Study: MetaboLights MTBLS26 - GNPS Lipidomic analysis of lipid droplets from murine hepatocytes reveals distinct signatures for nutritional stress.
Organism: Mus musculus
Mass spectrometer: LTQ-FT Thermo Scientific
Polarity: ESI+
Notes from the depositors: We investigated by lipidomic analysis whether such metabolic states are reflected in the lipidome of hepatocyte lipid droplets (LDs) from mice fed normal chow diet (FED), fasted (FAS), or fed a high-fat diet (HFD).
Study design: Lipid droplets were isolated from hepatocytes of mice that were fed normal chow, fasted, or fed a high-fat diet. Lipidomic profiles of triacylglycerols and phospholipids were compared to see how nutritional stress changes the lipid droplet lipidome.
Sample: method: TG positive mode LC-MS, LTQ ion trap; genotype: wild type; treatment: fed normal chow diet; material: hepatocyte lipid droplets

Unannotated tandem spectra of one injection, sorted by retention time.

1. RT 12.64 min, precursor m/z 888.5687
mass/charge            RelativeIntensity [%]
820.5672               100
628.4650               90
828.4246               86
772.7338               21
757.2292               20
627.6228               19
773.2359               17
283.2316               12
344.0457               10
760.2728               6
811.4546               5
261.0000               5
459.5455               5
774.6364               5

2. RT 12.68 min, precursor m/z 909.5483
mass/charge            RelativeIntensity [%]
649.4572               100
282.9488               45
627.5465               11
341.3821               4
667.4695               2
625.4526               2
287.1074               2
443.2924               1
623.3101               1

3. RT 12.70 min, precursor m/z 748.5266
mass/charge            RelativeIntensity [%]
364.2050               100
385.1810               25
730.4468               16
266.3121               9
641.6140               7
583.5759               3
584.6702               3
729.6349               3
642.7321               3
705.5613               2
691.8698               1
690.5503               1
585.6373               1

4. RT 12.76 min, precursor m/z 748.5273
mass/charge            RelativeIntensity [%]
364.1872               100
385.2370               27
730.4594               15
266.3101               13
641.6594               5
642.8184               3
584.6893               3
729.6281               3
690.6970               3
705.3934               1
583.7635               1
585.6215               1

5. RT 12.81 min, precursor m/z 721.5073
mass/charge            RelativeIntensity [%]
283.2257               100
656.3709               23
580.4594               17
465.4208               14
703.2311               13
491.2256               10
547.7273               8
677.9091               6
429.2727               6
365.0000               6
353.2727               5
480.8182               5

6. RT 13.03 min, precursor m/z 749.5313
mass/charge            RelativeIntensity [%]
364.2325               100
365.2185               72
386.1917               32
731.3948               23
385.2295               21
266.2986               12
267.2061               10
642.6685               9
643.6933               8
586.6407               4
730.6584               3
585.5901               3
692.8245               3
584.8589               2

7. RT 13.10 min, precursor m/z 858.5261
mass/charge            RelativeIntensity [%]
771.3727               100
673.4734               95
207.9273               28
651.4377               27
760.5259               11
500.2719               4
770.4862               3
691.5788               2
574.4119               2
402.3105               2

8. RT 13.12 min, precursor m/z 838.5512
mass/charge            RelativeIntensity [%]
653.4500               100
652.4826               32
651.4507               12
553.1290               3
740.5732               3
552.3208               2
489.2853               1
770.7265               1
508.1896               1

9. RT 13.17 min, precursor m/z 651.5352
mass/charge            RelativeIntensity [%]
341.2866               100
197.1440               15
185.1276               15
171.1266               14
159.1294               14
213.1670               13
211.1779               13
209.1374               12
223.2031               12
199.1150               11
201.1460               11
169.1476               11
181.0487               11
183.0818               10
195.1717               9
221.1640               9
186.9904               9
207.1965               9
155.0806               9
267.1781               8
225.1701               8
173.0629               8
227.1660               8
165.0792               7
293.2111               7
157.0593               7
633.4806               7
253.3011               6

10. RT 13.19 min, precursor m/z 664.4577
mass/charge            RelativeIntensity [%]
608.2056               100
552.2213               27
607.2737               12
551.2358               5
496.3486               1

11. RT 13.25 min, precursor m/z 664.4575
mass/charge            RelativeIntensity [%]
608.2397               100
552.2023               24
607.2559               13
551.2513               8
496.1310               2

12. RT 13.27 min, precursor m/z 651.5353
mass/charge            RelativeIntensity [%]
341.2721               100
183.0437               14
169.1042               14
211.0577               14
185.0210               13
209.0707               12
197.0028               12
173.1566               12
201.1287               12
199.1793               12
367.3075               11
267.2845               10
157.0530               10
181.0746               9
171.1121               9
159.0868               9
293.1110               9
213.1524               9
195.0998               8
155.1024               8
489.3819               8
225.1407               8
633.4055               7
223.1975               7
227.2153               7
239.1006               7
167.0276               7
253.2547               7

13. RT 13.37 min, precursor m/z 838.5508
mass/charge            RelativeIntensity [%]
653.4633               100
652.5092               32
651.5262               11
740.3912               6
553.3130               6
820.2553               3
552.2523               2
751.5654               2
341.2833               2
571.3040               1
556.3800               1
294.1382               1
554.1750               1

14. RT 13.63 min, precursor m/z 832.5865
mass/charge            RelativeIntensity [%]
745.4156               100
772.4509               16
773.4156               9
504.4802               7
550.4684               4
522.5079               3
647.5938               3
774.7311               3
814.8776               2
492.1746               2
746.9820               2
355.0901               2
755.3124               2
576.9525               2
747.7672               1
526.3184               1
429.2258               1
648.7722               1
281.1423               1
670.3170               1
786.0422               1

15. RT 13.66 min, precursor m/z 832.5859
mass/charge            RelativeIntensity [%]
745.4815               100
772.4319               18
773.4200               15
744.9669               9
647.5129               5
815.5585               3
504.2689               3
813.7197               3
568.2677               2
771.8243               2
550.3127               2
786.5937               2
506.4218               2
466.5094               2
281.0451               1
725.6782               1
448.1258               1
756.4995               1
389.3181               1
355.1431               1
810.3118               1
522.4106               1
649.4152               1
680.3145               1
652.9548               1

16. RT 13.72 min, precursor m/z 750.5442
mass/charge            RelativeIntensity [%]
390.2150               100
707.4173               24
732.4998               21
643.6591               15
361.2251               11
609.3894               7
283.2426               6
586.5792               5
731.6056               5
269.2521               4
412.2914               4
692.8040               4
588.5287               3
364.4291               2
644.4767               2
706.7322               1
587.6513               1

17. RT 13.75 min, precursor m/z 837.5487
mass/charge            RelativeIntensity [%]
652.4300               100
651.3729               15
552.2010               13
553.3591               9
739.5773               5
794.5701               5
487.2128               4
508.3702               4
509.4046               4
488.2965               3
793.6512               2
373.2683               2
368.2130               2
374.2549               1
738.6190               1
531.3724               1
769.5905               1

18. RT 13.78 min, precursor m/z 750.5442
mass/charge            RelativeIntensity [%]
390.2652               100
732.4677               24
707.4880               18
361.2515               12
643.6703               11
586.4927               9
269.1363               7
283.2060               6
609.4191               6
644.6183               6
731.7667               6
412.3170               4
292.3557               2
588.6276               2
585.8618               2
475.4992               2
619.7338               2
661.9513               1
589.4885               1
364.1414               1
692.4971               1
715.7778               1

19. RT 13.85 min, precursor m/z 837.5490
mass/charge            RelativeIntensity [%]
652.4255               100
651.3693               24
552.2169               24
553.2313               16
508.2099               12
487.1576               9
793.4655               6
794.4437               5
509.3212               5
739.4309               5
738.5118               4
373.2951               4
341.3659               4
443.2538               3
488.4207               2
554.1943               2
342.3951               2
801.4195               1
571.2325               1
530.4608               1
444.4959               1

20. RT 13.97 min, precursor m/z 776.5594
mass/charge            RelativeIntensity [%]
392.3391               100
385.2567               24
758.3993               12
733.5380               9
294.3448               6
474.1669               5
390.2700               3
391.0436               3
635.5016               2
611.8558               2
354.3138               2
675.7712               2

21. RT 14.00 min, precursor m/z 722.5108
mass/charge            RelativeIntensity [%]
663.1674               100
309.3490               59
679.4908               32
704.0520               18
663.7606               17
255.2780               15
705.5311               15
227.1886               14
283.2292               10
579.2372               8
615.7665               8
578.5883               7
608.2728               5
581.6364               4
412.1818               3
677.9091               3
687.3636               3
614.9091               3
513.5455               3

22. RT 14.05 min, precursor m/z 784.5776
mass/charge            RelativeIntensity [%]
183.9840               100
185.0999               25
283.3023               16
186.0611               9
208.0429               6
577.3779               4
686.6205               3
741.4583               3
697.4304               2
529.6251               2
498.4981               1

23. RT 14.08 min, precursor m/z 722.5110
mass/charge            RelativeIntensity [%]
663.4244               100
283.3462               42
284.3036               33
679.5474               20
703.6328               13
705.3133               12
658.1281               9
410.4949               8
269.1354               8
413.5053               8
610.1818               4
295.0909               4

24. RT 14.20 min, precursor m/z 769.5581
mass/charge            RelativeIntensity [%]
628.5548               100
645.5418               19
726.6169               12
486.1375               11
485.2639               8
465.3120               5
627.7273               2
373.1818               2
415.4546               2

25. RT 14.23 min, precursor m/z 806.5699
mass/charge            RelativeIntensity [%]
183.9713               100
747.5021               54
746.3768               47
719.5176               11
623.5159               8
651.5636               4
763.4759               4
622.3505               4
644.5532               3
626.6050               3
496.3530               3
478.4666               2
745.3422               2
621.6423               2
550.3497               1
789.2876               1

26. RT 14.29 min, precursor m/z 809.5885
mass/charge            RelativeIntensity [%]
183.9731               100
185.0572               17
629.5935               16
628.4545               10
646.4886               8
283.2341               8
791.5805               3
647.3237               3
647.8893               3
523.2684               2
522.3041               2
750.5270               2
545.5469               2
631.8684               2
675.4432               1
484.2566               1
617.4530               1
264.1374               1

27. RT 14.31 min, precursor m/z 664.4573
mass/charge            RelativeIntensity [%]
608.2542               100
552.2054               26
607.3096               18
551.2557               9
496.2809               2

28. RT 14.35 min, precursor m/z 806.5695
mass/charge            RelativeIntensity [%]
183.9706               100
747.3369               61
746.4971               30
623.4935               12
719.6850               9
719.1586               8
651.5104               7
644.6202               5
622.4728               3
626.6075               2
763.2921               2
665.4642               2
550.3616               1
745.2050               1
478.3643               1
787.5853               1
502.4955               1

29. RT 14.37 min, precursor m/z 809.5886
mass/charge            RelativeIntensity [%]
183.9941               100
629.5869               20
184.9900               18
628.5323               12
646.5320               11
283.3554               10
647.6310               7
523.6081               3
809.5902               2
630.7198               2
751.3054               2
791.3002               2
265.2441               2
264.3180               1
617.7215               1
315.1340               1

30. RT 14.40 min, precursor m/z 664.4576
mass/charge            RelativeIntensity [%]
608.2509               100
552.2279               26
607.3190               14
551.2694               7

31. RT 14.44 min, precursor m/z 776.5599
mass/charge            RelativeIntensity [%]
392.2374               100
385.3384               16
758.5046               11
294.3583               6
733.4064               4
390.3188               2

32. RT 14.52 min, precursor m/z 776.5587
mass/charge            RelativeIntensity [%]
392.2305               100
385.3037               20
758.3873               14
733.5551               5
390.4413               2
309.2903               1
718.4813               1

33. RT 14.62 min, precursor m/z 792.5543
mass/charge            RelativeIntensity [%]
651.4443               100
749.3367               29
612.5241               16
264.2991               16
630.3611               6
650.5351               3
748.2964               2
614.7288               1
629.5953               1

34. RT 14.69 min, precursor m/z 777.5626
mass/charge            RelativeIntensity [%]
392.2428               100
393.2658               85
386.2837               21
759.4048               20
385.2579               16
295.3388               7
734.5227               2

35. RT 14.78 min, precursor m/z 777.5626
mass/charge            RelativeIntensity [%]
392.2140               100
393.2588               97
386.1741               26
759.4448               24
385.2522               23
295.2946               14
294.2719               13
734.3463               4
309.2744               1

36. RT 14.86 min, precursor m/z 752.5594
mass/charge            RelativeIntensity [%]
364.2798               100
392.2404               95
389.2290               35
734.4545               31
709.4424               28
361.2602               18
266.2036               8
390.3215               7
294.3627               5
735.2606               4
284.1325               4
227.1703               2
363.3687               2
269.2845               2
611.6763               2
360.2290               1
695.7772               1
414.3971               1
553.5884               1

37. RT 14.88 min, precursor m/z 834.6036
mass/charge            RelativeIntensity [%]
747.4653               100
776.3627               20
649.4537               9
774.4180               7
672.5455               4
627.6500               4
815.7584               2
702.6322               2
484.4497               2
578.2811               2
550.4135               2
670.4091               1
207.9092               1
566.4902               1
736.4996               1
478.0438               1
788.4109               1
671.6761               1

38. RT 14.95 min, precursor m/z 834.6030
mass/charge            RelativeIntensity [%]
747.4400               100
776.3398               13
649.2057               8
774.4221               7
627.4760               7
775.5074               7
774.9592               7
817.5334               5
649.7098               5
550.3439               4
654.8087               4
207.9009               4
788.2938               3
671.7847               3
482.4101               3
763.4380               3
791.1738               3
653.9139               2
773.2657               2
365.4073               2
341.1894               2
506.1365               2
777.2194               1
552.1456               1
628.5040               1
524.4834               1
577.4163               1
655.6840               1

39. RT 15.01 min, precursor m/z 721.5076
mass/charge            RelativeIntensity [%]
283.2778               100
580.7062               30
184.0636               21
597.6025               17
311.2748               10
652.8631               7
691.2255               7
485.0468               6
713.1442               6
704.4163               6
721.5010               5
185.0909               3
635.6364               3
283.8182               3
465.2727               2

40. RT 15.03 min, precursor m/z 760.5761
mass/charge            RelativeIntensity [%]
183.9948               100
185.0029               24
185.9984               10
702.2996               2
283.2221               2
281.0542               2
504.4383               1

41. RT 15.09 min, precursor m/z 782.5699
mass/charge            RelativeIntensity [%]
183.9903               100
602.4227               41
723.3479               41
620.3997               21
627.3906               15
722.4263               9
264.1407               6
604.7034               5
599.4130               5
526.3117               4
619.5364               4
602.9319               4
590.5529               3
641.5242               3
601.3715               2
356.2495               2
628.0406               1
496.2195               1

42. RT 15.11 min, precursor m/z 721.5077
mass/charge            RelativeIntensity [%]
283.2631               100
284.2889               54
597.2259               17
184.0952               13
704.3192               9
297.3166               7
674.8688               7
662.4939               6
538.7273               3
579.4545               3
535.3636               3
270.0909               3
597.7273               3
623.5455               2
269.1818               2

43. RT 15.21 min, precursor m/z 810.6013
mass/charge            RelativeIntensity [%]
183.9674               100
630.5334               36
629.4894               21
648.4960               17
647.4505               8
208.0579               7
723.3928               7
752.3217               6
632.6855               4
633.2267               3
603.5014               3
526.3400               2
282.0037               2
524.4540               2
751.5891               2
553.4179               2
361.2321               2
687.2458               1
742.6794               1
646.6748               1
572.3182               1
643.0565               1
283.3215               1
497.5054               1
712.5975               1

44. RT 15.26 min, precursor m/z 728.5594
mass/charge            RelativeIntensity [%]
390.2244               100
339.2033               15
710.4368               11
669.4662               4
292.2943               3
364.3374               1

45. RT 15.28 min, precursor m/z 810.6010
mass/charge            RelativeIntensity [%]
183.9909               100
630.6252               31
629.5547               24
648.7912               13
752.4488               12
647.5703               10
648.2874               7
208.0555               6
712.3978               4
780.1671               4
603.5024               3
526.4069               3
723.2671               3
792.4835               3
284.2580               2
632.8350               2
265.3164               2
646.4960               2
617.7713               2
799.4516               2
793.0946               2
524.6789               2
751.3152               1
566.6843               1
631.7760               1
506.5880               1
748.3118               1
546.0475               1

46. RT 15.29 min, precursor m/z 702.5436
mass/charge            RelativeIntensity [%]
364.2053               100
390.2977               38
339.2199               21
684.4258               15
266.2002               7
313.3171               5
392.2406               5
309.3139               2
685.3969               1

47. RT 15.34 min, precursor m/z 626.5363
mass/charge            RelativeIntensity [%]
465.3194               100
327.1774               24
609.3464               11
465.8437               4
437.4272               1

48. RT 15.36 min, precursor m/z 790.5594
mass/charge            RelativeIntensity [%]
605.4528               100
747.4515               26
506.3387               16
610.6340               12
649.4630               6
441.2254               4
667.2012               3
730.6384               3
406.3709               2
731.4370               2
703.5909               2
262.2738               2
523.4171               2
772.7681               2
508.5063               1
186.0525               1
342.9512               1
282.0465               1
771.8569               1
511.2319               1

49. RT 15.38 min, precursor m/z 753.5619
mass/charge            RelativeIntensity [%]
694.4214               100
392.2166               59
393.3113               57
735.5878               26
710.4360               11
362.2466               10
361.2666               8
364.2697               3
570.4464               3
695.0543               2
365.3292               2
620.2679               1
389.1880               1
497.4235               1
709.3513               1
734.7207               1
390.4349               1

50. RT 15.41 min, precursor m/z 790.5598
mass/charge            RelativeIntensity [%]
605.4928               100
747.4203               32
506.3286               17
441.3949               7
406.4162               6
343.2508               5
649.5015               4
610.8991               2
610.1353               2
628.4993               2
497.2314               2
773.4529               2
524.5055               2
507.9351               1
755.4951               1
604.4114               1

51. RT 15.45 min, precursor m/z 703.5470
mass/charge            RelativeIntensity [%]
364.1960               100
365.2002               89
391.2397               33
390.2568               32
685.4301               23
340.2425               22
339.2738               17
266.2708               7
314.2157               5
267.2488               5
313.3361               4
686.4074               4
393.2938               3
309.2853               3
392.3282               2
